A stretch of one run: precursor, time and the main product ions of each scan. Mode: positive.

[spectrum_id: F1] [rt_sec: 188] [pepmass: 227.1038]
      M/Z Abundance
-------------------
  82.9806     0.027
 100.9913     0.448
 115.0054     0.032
 117.0391     0.109
 119.0018     0.235
 124.9899     0.065
 125.0343     0.031
 126.0443     0.094
 130.0457     0.037
 133.0161     0.029
 135.0489     0.032
 137.0145     0.042
 139.0522     0.363
 143.0020     0.119
 145.0175     1.000
 148.0573     0.064
 152.0599     0.042
 159.0308     0.026
 161.0108     0.055
 161.0646     0.507
 163.0277     0.629
 164.0305     0.034
 171.0349     0.038
 174.0734     0.061
 181.0376     0.190
 183.0773     0.275
 187.0285     0.034
 189.0434     0.752
 190.0443     0.029
 193.0383     0.026
 196.0851     0.036
 205.0905     0.354
 207.0533     0.469
 208.0576     0.028
 225.0664     0.081
 227.1025     0.107

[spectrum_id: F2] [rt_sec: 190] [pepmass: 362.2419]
      M/Z Abundance
-------------------
 362.2417     1.000

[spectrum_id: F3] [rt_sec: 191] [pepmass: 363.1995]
      M/Z Abundance
-------------------
 362.2419     0.403
 363.1992     1.000
 363.2443     0.076

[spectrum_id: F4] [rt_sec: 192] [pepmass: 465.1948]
      M/Z Abundance
-------------------
 407.1881     0.654
 408.1873     0.054
 435.2214     0.125
 465.1940     1.000

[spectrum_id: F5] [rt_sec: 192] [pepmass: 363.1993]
      M/Z Abundance
-------------------
 362.2408     0.355
 363.1996     1.000
 363.2408     0.089

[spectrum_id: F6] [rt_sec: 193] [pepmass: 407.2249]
      M/Z Abundance
-------------------
 405.2086     0.601
 407.2245     1.000

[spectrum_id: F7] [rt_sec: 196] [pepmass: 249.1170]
      M/Z Abundance
-------------------
 100.9914     0.380
 104.0323     0.034
 113.0350     0.058
 115.0072     0.035
 119.0020     0.233
 124.9908     0.047
 139.0515     0.331
 143.0016     0.080
 144.0054     0.040
 145.0174     0.745
 146.0167     0.032
 147.0479     0.033
 148.0545     0.114
 149.0112     0.043
 152.0595     0.034
 161.0647     0.644
 163.0276     0.576
 171.0339     0.048
 174.0748     0.061
 181.0383     0.213
 183.0774     0.229
 187.0278     0.050
 189.0428     1.000
 193.0350     0.093
 196.0847     0.081
 203.0587     0.033
 205.0383     0.050
 205.0910     0.386
 207.0535     0.733
 208.0543     0.042
 215.0600     0.085
 227.1028     0.525
 231.0515     0.041
 233.0701     0.980
 234.0756     0.076
 249.1171     0.555

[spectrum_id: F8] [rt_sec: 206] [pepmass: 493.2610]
      M/Z Abundance
-------------------
 491.3210     0.028
 493.2621     1.000

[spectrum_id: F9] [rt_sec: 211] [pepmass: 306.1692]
      M/Z Abundance
-------------------
  87.0458     0.109
  89.0604     1.000
 133.0863     0.480
 144.0736     0.162
 177.1119     0.113
 188.1010     0.070

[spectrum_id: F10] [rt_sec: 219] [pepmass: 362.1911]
      M/Z Abundance
-------------------
  89.0598     0.080
 133.0864     0.072
 144.0756     0.019
 145.0176     0.023
 161.0640     0.014
 163.0282     0.014
 177.1129     0.047
 189.0426     0.026
 196.0844     0.018
 205.0532     0.010
 205.0875     0.015
 208.0595     0.010
 218.0995     0.023
 221.1498     0.010
 233.0700     0.031
 234.0735     0.015
 251.0801     0.015
 277.0982     0.028
 278.1018     0.026
 303.1113     0.016
 321.1193     0.018
 331.1799     0.014
 337.1709     0.019
 337.6708     0.031
 338.1726     0.010
 347.1642     0.019
 359.1844     0.035
 359.6834     0.162
 360.1879     0.035
 362.1909     1.000

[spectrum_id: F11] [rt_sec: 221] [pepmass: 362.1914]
      M/Z Abundance
-------------------
  89.0598     0.110
 100.9901     0.025
 133.0866     0.120
 145.0173     0.043
 146.0210     0.018
 152.0606     0.026
 161.0648     0.028
 163.0288     0.047
 174.0731     0.022
 177.1103     0.042
 183.0802     0.016
 189.0428     0.086
 196.0843     0.041
 207.0533     0.064
 233.0687     0.136
 234.0736     0.026
 240.1106     0.025
 243.1165     0.021
 251.0815     0.043
 277.0957     0.051
 278.1023     0.028
 287.1458     0.024
 321.1177     0.024
 322.1226     0.024
 337.1683     0.023
 337.6743     0.044
 338.1713     0.022
 349.1825     0.017
 359.1818     0.045
 359.6834     0.146
 360.1862     0.050
 362.1904     1.000

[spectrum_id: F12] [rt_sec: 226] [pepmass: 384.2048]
      M/Z Abundance
-------------------
  89.0600     0.151
  90.0637     0.034
 133.0850     0.090
 145.0160     0.048
 161.0636     0.025
 163.0292     0.025
 170.8579     0.026
 174.0739     0.030
 177.1131     0.068
 189.0425     0.040
 207.0554     0.048
 233.0703     0.076
 277.0952     0.044
 321.1164     0.022
 381.1924     0.024
 381.6972     0.094
 382.1993     0.027
 384.2044     1.000

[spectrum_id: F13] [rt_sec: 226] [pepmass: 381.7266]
      M/Z Abundance
-------------------
 133.0906     0.569
 174.0714     0.438
 189.0431     0.983
 233.0709     0.534
 277.0918     0.620
 359.1833     0.625
 359.6797     1.000

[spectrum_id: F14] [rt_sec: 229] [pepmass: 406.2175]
      M/Z Abundance
-------------------
  89.0605     0.062
 111.0420     0.008
 127.0359     0.008
 133.0861     0.065
 144.0748     0.010
 145.0180     0.022
 161.0630     0.016
 163.0287     0.013
 174.0719     0.010
 177.1128     0.035
 189.0445     0.024
 196.0895     0.010
 207.0543     0.028
 218.0999     0.010
 233.0688     0.035
 234.0750     0.009
 251.0790     0.012
 262.1205     0.010
 277.0937     0.016
 278.0995     0.013
 321.1215     0.013
 365.1479     0.012
 381.7069     0.013
 403.2101     0.043
 403.7112     0.079
 404.2094     0.016
 404.7131     0.013
 406.2167     1.000

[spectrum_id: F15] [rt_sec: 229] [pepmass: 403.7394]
      M/Z Abundance
-------------------
  89.0612     1.000
 133.0843     0.965
 174.0687     0.249
 177.1097     0.430
 183.0762     0.344
 197.0797     0.269
 205.0887     0.257
 207.0527     0.451
 233.0670     0.503
 251.0798     0.381
 262.1234     0.332
 277.0933     0.289
 284.1342     0.220
 381.1951     0.555

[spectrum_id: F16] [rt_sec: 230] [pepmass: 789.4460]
      M/Z Abundance
-------------------
 789.4461     1.000

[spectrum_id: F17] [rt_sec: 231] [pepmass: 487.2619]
      M/Z Abundance
-------------------
  89.0597     0.038
 133.0869     0.020
 207.0569     0.020
 233.0686     0.056
 261.1370     0.020
 265.0804     0.047
 305.1603     0.029
 349.1914     0.020
 393.2061     0.022
 394.2025     0.021
 405.2161     0.020
 428.2301     0.036
 436.2079     0.041
 462.2405     0.023
 481.2544     0.025
 484.2562     0.105
 484.7498     0.077
 485.2500     0.066
 485.7533     0.022
 487.2621     1.000

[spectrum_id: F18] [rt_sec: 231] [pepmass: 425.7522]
      M/Z Abundance
-------------------
  89.0602     0.899
 133.0869     1.000
 144.0774     0.238
 145.0193     0.114
 161.0643     0.154
 163.0281     0.087
 174.0725     0.190
 177.1126     0.663
 189.0419     0.224
 196.0859     0.185
 205.0907     0.135
 207.0522     0.121
 218.0983     0.297
 221.1358     0.096
 233.0701     0.534
 234.0749     0.099
 240.1118     0.222
 251.0815     0.289
 262.1248     0.164
 277.0963     0.381
 321.1223     0.183
 365.1476     0.109
 375.2053     0.089
 381.1913     0.079
 403.2083     0.327
 403.7115     0.181

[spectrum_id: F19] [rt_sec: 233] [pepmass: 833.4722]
      M/Z Abundance
-------------------
 833.3627     0.037
 833.4745     1.000

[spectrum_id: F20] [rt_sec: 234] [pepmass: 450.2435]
      M/Z Abundance
-------------------
  89.0605     0.028
 133.0863     0.034
 144.0776     0.014
 174.0729     0.005
 177.1121     0.023
 189.0424     0.006
 196.0863     0.005
 207.0538     0.006
 218.0990     0.007
 221.1378     0.007
 233.0694     0.009
 240.1130     0.009
 251.0789     0.008
 277.0961     0.010
 425.2223     0.010
 447.2354     0.061
 447.7362     0.050
 448.2370     0.014
 450.2437     1.000

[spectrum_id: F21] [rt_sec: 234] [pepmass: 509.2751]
      M/Z Abundance
-------------------
  89.0591     0.014
 133.0853     0.027
 217.1027     0.015
 233.0714     0.021
 251.0797     0.019
 349.1904     0.017
 393.2068     0.024
 405.2063     0.014
 437.2377     0.025
 444.1964     0.012
 447.2250     0.012
 450.2373     0.034
 451.2445     0.019
 458.2237     0.015
 481.2645     0.020
 482.2613     0.014
 506.2662     0.106
 506.7659     0.080
 507.2662     0.038
 509.2737     1.000

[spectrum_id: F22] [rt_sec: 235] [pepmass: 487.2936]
      M/Z Abundance
-------------------
 133.0869     0.080
 265.0830     0.060
 450.2424     1.000
 450.7457     0.778
 451.2461     0.237
 451.7429     0.078
 466.2112     0.044

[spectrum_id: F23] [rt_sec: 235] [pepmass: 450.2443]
      M/Z Abundance
-------------------
  89.0603     0.058
 133.0859     0.043
 144.0773     0.013
 145.0170     0.008
 166.0895     0.010
 177.1133     0.038
 188.1010     0.007
 189.0430     0.016
 196.0866     0.009
 199.0949     0.009
 207.0547     0.015
 218.1009     0.018
 219.0997     0.007
 221.1375     0.010
 233.0670     0.023
 240.1114     0.012
 243.1198     0.007
 262.1274     0.009
 277.0977     0.015
 425.2241     0.009
 425.7203     0.007
 426.2211     0.008
 447.2364     0.086
 447.7347     0.057
 448.2384     0.012
 450.2438     1.000

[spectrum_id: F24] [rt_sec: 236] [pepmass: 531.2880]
      M/Z Abundance
-------------------
  89.0602     0.019
 133.0843     0.016
 177.1148     0.009
 233.0708     0.006
 261.1311     0.006
 305.1549     0.011
 349.1805     0.007
 361.1798     0.007
 393.2063     0.010
 394.2115     0.008
 405.2054     0.008
 437.2355     0.019
 449.2383     0.011
 481.2588     0.016
 482.2624     0.006
 493.2627     0.012
 506.2646     0.006
 506.7711     0.006
 525.2866     0.011
 528.2780     0.077
 528.7800     0.054
 529.2834     0.016
 531.2880     1.000

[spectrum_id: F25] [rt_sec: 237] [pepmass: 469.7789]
      M/Z Abundance
-------------------
  89.0604     0.886
 133.0862     1.000
 134.0892     0.085
 144.0759     0.380
 166.0893     0.148
 174.0739     0.113
 177.1132     0.591
 178.1157     0.081
 188.1033     0.084
 189.0445     0.089
 196.0860     0.084
 218.0985     0.167
 221.1398     0.243
 233.0697     0.175
 240.1104     0.173
 243.1214     0.072
 251.0790     0.098
 262.1254     0.076
 277.1007     0.188
 287.1485     0.076
 303.1110     0.076
 321.1253     0.100
 391.1847     0.085
 447.2360     0.289
 447.7379     0.112
 468.2412     0.091

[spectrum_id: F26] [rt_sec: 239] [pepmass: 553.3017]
      M/Z Abundance
-------------------
  89.0606     0.017
 133.0849     0.015
 233.0728     0.008
 305.1581     0.006
 349.1840     0.011
 361.1874     0.005
 393.2111     0.013
 437.2350     0.018
 449.2348     0.006
 481.2624     0.016
 482.2649     0.008
 493.2637     0.012
 525.2882     0.015
 528.2806     0.008
 537.2875     0.007
 550.2923     0.072
 550.7942     0.052
 551.2979     0.028
 551.7932     0.007
 553.3009     1.000

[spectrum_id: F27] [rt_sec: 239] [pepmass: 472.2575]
      M/Z Abundance
-------------------
  87.0460     0.011
  89.0597     0.028
 133.0888     0.025
 144.0751     0.021
 177.1138     0.014
 233.0692     0.021
 265.1684     0.010
 321.1212     0.013
 469.2444     0.048
 469.7524     0.055
 470.2571     0.016
 472.2565     1.000

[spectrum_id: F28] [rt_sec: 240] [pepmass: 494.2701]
      M/Z Abundance
-------------------
  89.0605     0.028
 133.0867     0.028
 144.0777     0.011
 166.0900     0.007
 177.1125     0.017
 221.1373     0.009
 233.0699     0.008
 277.0950     0.007
 491.2619     0.037
 491.7651     0.026
 492.2634     0.012
 494.2698     1.000

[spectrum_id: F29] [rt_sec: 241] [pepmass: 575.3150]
      M/Z Abundance
-------------------
  89.0603     0.014
 133.0855     0.019
 305.1577     0.006
 349.1859     0.011
 393.2099     0.008
 405.2095     0.005
 437.2380     0.011
 449.2433     0.007
 481.2648     0.016
 493.2679     0.006
 525.2892     0.013
 537.2910     0.011
 569.3150     0.008
 572.3052     0.063
 572.8087     0.036
 573.3063     0.018
 575.3149     1.000

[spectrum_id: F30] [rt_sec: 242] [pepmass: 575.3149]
      M/Z Abundance
-------------------
  89.0602     0.021
 133.0851     0.018
 349.1802     0.008
 393.2112     0.008
 394.2082     0.005
 437.2357     0.018
 449.2387     0.007
 481.2633     0.017
 482.2677     0.006
 493.2607     0.006
 525.2870     0.019
 526.2852     0.005
 537.2958     0.007
 569.3122     0.006
 572.3058     0.070
 572.8077     0.044
 573.3038     0.023
 573.8095     0.008
 575.3147     1.000

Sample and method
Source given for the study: Marine Sediment
MS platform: impact
Extract: 50% methanol
Method: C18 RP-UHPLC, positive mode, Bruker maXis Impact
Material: marine reef sediment
Project: SEED Sediment Samples Dec 2018
Tags: Marine Sediment, Reef, Soil
Repository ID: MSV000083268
